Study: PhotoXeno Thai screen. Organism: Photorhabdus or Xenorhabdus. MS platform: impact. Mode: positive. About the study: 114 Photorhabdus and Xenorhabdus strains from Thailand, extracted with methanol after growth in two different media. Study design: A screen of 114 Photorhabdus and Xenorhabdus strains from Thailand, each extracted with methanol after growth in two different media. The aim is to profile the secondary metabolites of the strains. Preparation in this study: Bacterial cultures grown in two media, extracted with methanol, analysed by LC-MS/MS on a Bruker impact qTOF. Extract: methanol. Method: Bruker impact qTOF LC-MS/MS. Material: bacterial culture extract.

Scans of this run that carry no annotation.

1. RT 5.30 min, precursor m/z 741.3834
above 25% of base peak: 741.3856
below 5%: 97.0287 111.0435 133.0852 155.0701 157.1078 169.0663 172.1268 177.1131 178.1148 181.1162 189.1370 229.1490 242.0830 263.1012 287.1036 303.0827 341.1849 367.1605 377.0301 393.2669 396.2049 402.1855 410.0009 423.1251 426.2015 429.2363 447.2094 471.2168 471.7332 482.0757 484.0611 646.0660 659.9839 707.1494 737.4476

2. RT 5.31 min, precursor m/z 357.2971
above 25% of base peak: 100.1108 114.0902 118.0678 133.0855 142.0861 144.0766 166.0910 177.1131 343.2821
5-25%: 111.0432 122.0634 125.0703 130.0640 134.0265 159.0909 185.1645 188.1029 199.1792 201.0549 205.1002 213.1608 216.1035 220.0880 221.1370 227.1752 230.1974 231.1531 232.1317 237.8311 238.1637 240.1135 259.1462 263.2020 337.1705 340.2604 357.2972

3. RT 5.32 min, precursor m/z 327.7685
above 25% of base peak: 100.1107 114.0907 128.1063 142.0863 227.1752
5-25%: 101.1141 129.0689 130.0655 134.0269 156.1012 157.1369 159.0920 173.0430 185.1647 188.0713 188.1761 202.1919 213.1595 215.1040 224.0385 319.2541 326.2439 327.7686
below 5%: 112.0856 115.0911 126.1014 143.0882 159.0426 196.1325 199.1816 228.1784 234.1832 241.1929 315.2754 324.1900 324.2273

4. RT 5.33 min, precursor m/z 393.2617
above 25% of base peak: 393.2606
5-25%: 99.0433 133.0853 159.0909 216.1027 266.1070
below 5%: 111.0439 112.0865 122.0640 126.1019 129.0554 136.0616 144.0771 149.0223 166.0892 177.1123 182.0484 201.0548 208.1013 217.1054 233.1282 239.1874 245.1650 253.1670 261.1317 283.2244 284.2090 300.2036 305.1584 347.1673 349.1828 363.7359 370.1733 376.2355 384.7496 391.1931

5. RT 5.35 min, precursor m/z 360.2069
above 25% of base peak: 100.1113 114.0907 118.0676 133.0856 134.0262 142.0858 213.1614 343.2817
5-25%: 102.0675 115.0936 122.0635 125.0717 128.1055 130.0862 144.0773 146.0259 156.1019 159.0913 166.0893 173.0713 177.1114 185.1647 187.1323 188.0698 188.1038 199.1803 215.1058 217.1364 227.1775 231.1523 295.0572 326.2444 340.2589 357.2972 357.7556 358.2209

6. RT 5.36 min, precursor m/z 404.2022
above 25% of base peak: 404.2020
5-25%: 401.1931
below 5%: 99.0431 111.0434 133.0848 146.0596 208.1018 220.0860 230.1131 252.1256 385.2473 393.2120 393.7117 400.2510 400.7528 401.6948 402.1962

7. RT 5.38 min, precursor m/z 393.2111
above 25% of base peak: 99.0431 111.0430 133.0854 136.0613 144.0766 149.0226 177.1119 208.1003 252.1277 261.1327 305.1571 347.1676 349.1801 391.1953 393.2088
5-25%: 129.0552 131.0693 155.0684 159.0918 164.0748 166.0905 173.0805 186.0874 188.1028 216.1019 217.1053 219.1219 230.1134 245.1649 263.1493 274.1375 287.1468 300.2050 303.1419 331.1710 375.1961

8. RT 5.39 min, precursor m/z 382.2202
above 25% of base peak: 99.0424 111.0433 122.0641 133.0853 144.0778 166.0900 379.2451 379.7456
5-25%: 100.0508 102.0673 107.0689 124.0803 129.0542 131.0702 137.0600 155.0702 155.0977 159.0913 173.0799 175.0956 177.1111 188.0714 188.1039 197.1106 199.0979 219.1226 221.1380 232.1294 241.1362 261.1329 286.2070 286.7073 305.1621 380.1631 380.2443
below 5%: 195.1234

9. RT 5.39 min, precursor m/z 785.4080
above 25% of base peak: 785.4106
below 5%: 97.0244 111.0452 131.0677 133.0840 136.0620 137.0583 144.0644 175.0934 177.1105 189.0964 225.1221 250.1396 284.1846 316.1481 331.1729 348.0683 386.0664 397.2470 473.5728 484.2783 487.1422 507.1890 537.1022 701.3337 708.1400 715.4316

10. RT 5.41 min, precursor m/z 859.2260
above 25% of base peak: 136.0612 348.0703
5-25%: 349.0731 540.0351
below 5%: 97.0273 137.0637 410.0269 859.2285

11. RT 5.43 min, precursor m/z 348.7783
above 25% of base peak: 100.1109 114.0903 128.1062 142.0858
5-25%: 101.1143 156.1016 185.1646 199.1801 213.1609 227.1762 230.1972 244.2137 340.2603 343.2819 344.2838 348.7789
below 5%: 115.0940 131.1286 143.0891 157.0651 200.1839 228.1802 241.1919 326.2481 341.2637

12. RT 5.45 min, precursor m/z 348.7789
above 25% of base peak: 100.1108 114.0902 128.1066 142.0856
5-25%: 101.1146 156.1015 185.1648 199.1803 213.1611 227.1763 230.1970 241.1910 244.2138 326.2454 340.2600 343.2809 344.2842 348.7786
below 5%: 129.1093 131.1289 143.0884 213.1962 228.1794 286.2060 341.2625

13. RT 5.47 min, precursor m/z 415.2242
above 25% of base peak: 99.0431 111.0427 133.0854 149.0228 349.1829
5-25%: 129.0541 143.0692 144.0768 155.0691 164.0740 165.0822 166.0898 175.0967 177.1119 186.0870 187.0951 188.1042 201.0542 208.1006 219.1241 221.1390 230.1129 243.1222 252.1271 261.1308 274.1406 285.0778 296.1529 303.1412 305.1578 331.1751 347.1673 375.1988 391.1934 393.2097 415.2220

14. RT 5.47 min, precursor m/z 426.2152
above 25% of base peak: 136.0612 348.0706 426.2149
5-25%: 96.0433 126.0545 144.0651 422.2588
below 5%: 97.0273 99.0426 111.0429 123.0081 123.1158 133.0863 137.0628 159.0908 177.1117 215.1069 224.1637 230.1150 233.1180 236.1649 250.1453 252.1289 266.1744 284.1857 302.1964 329.2193 346.0378 349.0752 372.1435 415.2225 422.7596 423.2065 423.2555 423.7092 424.2109

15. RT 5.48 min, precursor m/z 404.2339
above 25% of base peak: 99.0429 122.0642 133.0852 144.0768 166.0906 177.1120
5-25%: 100.0504 102.0660 111.0428 129.0535 131.0697 134.0890 155.0708 155.0975 173.0811 175.0963 188.1030 197.1101 210.1159 219.1234 221.1376 232.1290 241.1373 263.1501 400.1993
below 5%: 95.0475 112.0474 123.0781 153.0833 188.0716 199.0967 254.1435 261.1330 305.1581 400.7517 401.1957

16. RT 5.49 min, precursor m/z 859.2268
above 25% of base peak: 136.0612 348.0702
5-25%: 349.0731 540.0343
below 5%: 97.0271 137.0633 410.0262 859.2277

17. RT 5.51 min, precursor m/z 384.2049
above 25% of base peak: 102.0663 124.0800 133.0853 134.0265 155.0984 177.1120
5-25%: 134.0884 146.0932 168.1068 199.1255 221.1381
below 5%: 111.0717 131.0699 165.9995 173.0423 178.1153 213.1588 243.1513 265.1637 326.2429 378.7299 384.2052

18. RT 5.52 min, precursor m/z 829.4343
above 25% of base peak: 455.2499 829.4364
5-25%: 97.0257 133.0836 136.0612 136.0781 191.1543 232.0826 261.1265 348.0667 456.2498 471.2546 671.6860 675.6292
below 5%: 127.0590 134.0265 137.0649 189.1416 199.1083 358.1928 381.1644 413.2636 417.1526 439.3330 551.2720 570.2881 580.2697 633.2583 639.8301 642.8427 678.2864 698.5926 735.1582 752.3829 784.5144 827.4648

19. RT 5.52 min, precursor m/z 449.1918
above 25% of base peak: 99.0432 133.0849 201.0538 297.0757 445.2195 445.7213
5-25%: 97.0265 104.0519 111.0414 112.0858 136.0605 144.0756 155.0690 159.0921 173.0599 177.1134 186.0871 188.0701 202.0576 208.0990 225.0551 243.0632 279.0665 298.0785 305.1554 347.1698 349.1885 379.2498 384.2362 391.1958 393.2092 419.2187 435.2185 437.2386 445.7669 446.2196

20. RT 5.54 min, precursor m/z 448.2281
above 25% of base peak: 448.2280
5-25%: 297.0760
below 5%: 99.0436 111.0428 129.0540 133.0852 144.0763 150.0572 201.0541 230.1135 252.1280 274.1403 296.1527 298.0800 318.1671 437.2388 437.7396 445.2198 445.7211 446.2247

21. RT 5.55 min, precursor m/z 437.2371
above 25% of base peak: 99.0428 111.0428 133.0853 144.0758 404.2530 404.7549 437.2363
5-25%: 113.0570 129.0546 131.0689 134.0892 136.0615 155.0694 166.0904 175.0964 177.1122 186.0868 188.1040 208.1001 218.1135 219.1224 230.1136 252.1271 261.1324 274.1394 287.1456 296.1526 311.2129 331.1743 347.1667 349.1846 375.1979 391.1934 393.2070 405.2559 435.2185

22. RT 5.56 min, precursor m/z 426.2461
above 25% of base peak: 133.0852 144.0765 404.2533
5-25%: 99.0431 100.0505 102.0669 111.0430 122.0644 129.0540 131.0693 134.0880 136.0618 141.0891 150.0942 155.0703 155.0987 166.0908 175.0972 177.1120 188.1031 197.1097 215.1078 219.1227 241.1357 263.1485 311.2143 336.2114 348.0711 404.7543 423.2550 423.7554
below 5%: 113.0594 137.0599 188.0698 232.1317 311.7146

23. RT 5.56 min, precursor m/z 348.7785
above 25% of base peak: 100.1110 142.0859
5-25%: 101.1144 114.0905 120.0800 128.1064 130.0494 143.1177 156.1020 185.1652 199.1807 213.1593 227.1772 340.2617 348.7780
below 5%: 115.0940 118.0667 129.1018 131.0511 230.1970 244.2138 304.1196 326.2444 343.2831

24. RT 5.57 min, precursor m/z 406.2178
above 25% of base peak: 102.0663 124.0799 133.0854 155.0985 177.1123
5-25%: 111.0717 134.0887 146.0928 199.1258 406.2174
below 5%: 131.0697 168.1088 215.1063 221.1391 265.0355 385.2454 403.2093 404.2029

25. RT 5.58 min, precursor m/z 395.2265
above 25% of base peak: 300.2030 307.2108 393.2432
5-25%: 109.0746 112.0860 159.0916 188.0705 196.1086 205.0970 213.1349 253.1649 284.2071 298.2206 300.7038
below 5%: 115.0856 126.1016 127.0861 129.1012 130.0654 133.0851 140.0816 146.0606 166.0892 168.1126 199.1202 225.1712 244.1624 299.2148 307.7123 318.1812 343.2433 370.7292 379.2457 383.2274 392.2492 392.7466

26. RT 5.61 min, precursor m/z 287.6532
above 25% of base peak: 120.0835 141.0891
5-25%: 111.0904 126.0838 128.1068 149.1068 150.0947 157.0646 159.0441 170.1403 173.0598 201.0542 215.1064 222.1230 264.1449 281.1718
below 5%: 112.0500 129.0692 129.1104 131.0486 132.1012 140.0809 144.0650 147.0436 149.0872 154.0604 158.0683 180.1127 197.0966 216.1092 232.1328 233.1174 253.1767 258.1113 265.1307 282.1570

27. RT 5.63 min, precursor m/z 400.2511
above 25% of base peak: 400.2508
5-25%: 188.0702 307.2112 307.7125
below 5%: 109.0747 112.0860 115.0853 126.1034 129.1013 133.0842 134.0262 144.1130 146.0605 159.0921 160.0941 168.1129 189.0748 196.1089 205.0975 213.1341 242.1644 251.1711 253.1649 284.2089 288.2014 298.2232 306.7187 308.2133 318.1798 325.2354 326.2206 343.2456 370.7285 378.7287 379.2427 379.7437

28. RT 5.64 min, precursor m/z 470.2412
above 25% of base peak: 470.2410
below 5%: 99.0430 133.0852 166.0915 177.1111 215.1057 217.0820 230.1129 232.1336 247.1457 250.1457 252.1261 274.1388 333.0392 379.2471 390.1525 400.2525 400.7531 438.2663 438.7687 439.2674 449.1918 450.1965 459.2503 462.1997 463.2725 467.2334 467.7360 468.2332

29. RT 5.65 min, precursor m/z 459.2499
above 25% of base peak: 111.0434 133.0854 177.1124 187.1437 208.1007 230.1140 252.1272 439.7719
5-25%: 99.0426 129.0549 129.1008 143.0681 144.0766 155.0705 165.0824 166.0896 188.1019 189.1347 215.1394 220.0873 221.1365 261.1310 274.1392 296.1529 305.1585 347.1682 349.1827 364.8935 365.2271 379.2477 379.7487 392.2509 393.2091 437.2369 440.2738 459.2520

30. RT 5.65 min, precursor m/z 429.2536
above 25% of base peak: 102.0664 124.0794 133.0852 177.1120 425.2111 429.2534
5-25%: 111.0714 146.0928 155.0984 199.1248 221.1385 232.1312 233.1370 250.1437 251.1470 297.0764 336.2153 379.2463 408.1843 409.1879 426.2137
below 5%: 131.0698 132.0997 134.0891 141.0889 168.1061 215.1067 216.1103 233.1189 252.1494 275.0740 286.2063 288.1572 372.1462 379.7504 391.1581

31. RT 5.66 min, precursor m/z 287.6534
above 25% of base peak: 120.0837 141.0891 159.0441 215.1061
5-25%: 126.0836 128.1070 130.0860 149.0595 150.0944 154.0609 157.0647 170.1404 172.0717 173.0594 193.0974 220.1085 222.1236 232.1332 233.1180 238.1191 258.1122 281.1725
below 5%: 111.0907 131.0484 133.0620 140.0806 147.0434 149.1055 160.0480 173.0956 197.0955 216.1078 248.1154 263.1144 264.1457 283.1402

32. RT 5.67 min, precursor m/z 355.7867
above 25% of base peak: 100.1107
5-25%: 101.1147 114.0906 128.1065 142.0853 156.1013 199.1805 213.1590 227.1782 244.2128 340.2607 354.2763 355.7874
below 5%: 129.1081 157.1053 185.1653 213.1954 230.1952 241.1922 326.2444 343.2821

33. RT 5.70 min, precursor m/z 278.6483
above 25% of base peak: 112.0862 130.0643 146.0594 159.0914 188.0706 192.0931 220.0882 272.1724
5-25%: 105.0719 109.0745 115.0533 115.0856 118.0648 126.1019 130.0966 132.0800 141.1125 142.0646 144.0802 154.0971 168.1019 170.0597 189.0744 193.0970 203.0852 205.0994 221.0920 225.1714 235.1117 237.1357 253.1669 254.1617 255.1458 263.1713 265.8385 266.1720

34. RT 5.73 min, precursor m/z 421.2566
above 25% of base peak: 232.1330 250.1435 407.1808
5-25%: 159.0441 176.0560 215.1064 233.1173 251.1470 274.0710 390.1546 408.1662
below 5%: 133.0641 148.0600 149.0592 158.0448 175.0713 176.0693 216.1100 330.1332 347.1597 348.1444 372.1441

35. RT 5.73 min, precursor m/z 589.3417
above 25% of base peak: 133.0852 177.1117 587.0576
5-25%: 111.0430 113.0583 131.0695 134.0900 155.0691 173.0711 195.1236 199.0977 221.1377 239.1482 243.1220 250.1422 261.0687 262.0776 265.1645 283.1760 287.1490 307.1654 327.0298 327.1994 331.1750 359.0007 371.2272 375.1997 503.2040 569.2342 587.2410 589.3446
below 5%: 99.0435 178.1150 263.1491 378.7294 419.2292

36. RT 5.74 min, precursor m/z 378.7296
above 25% of base peak: 229.1480 285.6901 378.7295
5-25%: 159.0918 188.0703 220.1424 286.1916
below 5%: 95.0593 100.0741 112.0866 115.0851 130.0644 132.0802 140.0819 142.0964 146.0593 170.0926 189.0732 195.1498 199.1315 205.0966 206.1435 230.1496 233.1632 238.1555 254.1740 255.1822 256.1663 282.1913 283.1754 286.6946 300.2027 348.7150 349.2083

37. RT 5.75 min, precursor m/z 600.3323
above 25% of base peak: 133.0848 177.1126 600.3359
5-25%: 111.0418 125.0711 129.0538 137.0583 144.0778 175.0978 211.1437 215.1063 217.1025 243.1239 261.1290 283.1484 287.1475 305.1546 307.1672 318.1660 326.1534 331.1731 349.1831 349.2072 378.7300 393.2090 394.1806 425.1904 437.2335 438.2414 481.2675 482.2628 491.2336 503.2050 578.3155 589.3404 597.3486

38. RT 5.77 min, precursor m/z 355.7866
above 25% of base peak: 100.1113
5-25%: 101.1135 114.0908 128.1069 142.0853 156.1007 159.0918 199.1806 227.1751 244.2104 340.2617 354.2747 355.7865
below 5%: 118.0664 132.0815 133.0309 154.0729 157.0636 159.0463 188.0613 200.1788 210.1494 215.1084 228.1767 238.0952 241.1936 243.0659 245.1870 286.2048 329.1579 353.2042

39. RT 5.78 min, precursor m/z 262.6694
above 25% of base peak: 97.0649 103.0532 105.0721 128.0620 129.0688 131.0500 154.0649 156.0801 159.0424 180.0756 183.0921 192.0913 201.0525 219.0488 219.0775 248.1488 261.1360
5-25%: 98.0634 100.0734 105.0335 118.0657 122.0952 123.1192 127.0526 130.0979 132.0754 147.1040 148.0648 152.0047 157.0795 195.0278 209.9564 212.1069 216.1045 220.0883 259.0930

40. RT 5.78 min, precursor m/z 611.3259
above 25% of base peak: 133.0855 177.1121
5-25%: 95.0474 111.0432 131.0689 155.0702 175.0975 195.1236 199.0951 221.1381 239.1492 243.1226 283.1752 287.1487 327.2019 375.2041 415.2546
below 5%: 99.0425 107.0687 113.0586 117.0907 134.0885 137.0574 151.0953 157.0854 181.0858 206.1148 228.1284 250.1408 272.1570 294.1679 331.1750 371.2270 459.2809 589.3445 608.3168
